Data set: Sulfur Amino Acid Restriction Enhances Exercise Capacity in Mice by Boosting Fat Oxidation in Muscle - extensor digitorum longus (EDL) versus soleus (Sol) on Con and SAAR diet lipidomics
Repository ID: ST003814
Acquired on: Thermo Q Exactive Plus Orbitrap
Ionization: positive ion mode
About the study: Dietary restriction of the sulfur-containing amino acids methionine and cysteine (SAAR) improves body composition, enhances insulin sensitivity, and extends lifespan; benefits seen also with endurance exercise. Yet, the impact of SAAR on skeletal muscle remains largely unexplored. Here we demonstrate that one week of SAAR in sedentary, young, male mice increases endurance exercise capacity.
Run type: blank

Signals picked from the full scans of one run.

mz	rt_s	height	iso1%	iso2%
337.162	538	2.6e4	-	-
557.413	539	1.9e5	61	-
297.240	539	1.6e5	-	-
374.362	539	5.3e4	-	-
371.326	539	4.7e4	-	-
275.258	539	3.8e4	-	-
492.405	539	2.6e4	-	-
901.625	541	5.0e4	97	-
818.619	541	4.1e4	-	-
272.258	541	3.0e4	-	-
607.095	541	2.8e4	-	-
426.394	541	2.7e4	-	-
399.307	543	1.5e5	18	-
879.612	543	8.2e4	93	-
422.384	543	5.8e4	-	-
339.325	543	5.6e4	-	-
592.420	543	3.9e4	96	-
466.374	543	2.9e4	-	-
450.415	543	2.9e4	-	-
561.398	543	2.4e4	-	-
535.400	544	1.5e5	54	-
464.431	544	4.4e4	-	-
528.245	544	4.1e4	-	-
697.365	544	2.8e4	-	-
512.430	544	2.6e4	-	-
586.453	544	2.4e4	-	-
537.150	546	1.4e5	39	-
857.598	546	1.2e5	84	-
444.331	546	1.1e5	24	-
355.070	546	9.6e4	-	-
636.254	546	9.4e4	42	-
251.047	546	8.3e4	-	-
559.131	546	8.2e4	-	-
519.139	546	6.4e4	-	-
774.593	546	6.0e4	-	-
595.202	546	4.8e4	-	-
577.744	546	4.8e4	68	-
441.188	546	4.5e4	-	-
476.431	546	4.2e4	-	-
445.120	546	4.0e4	-	-
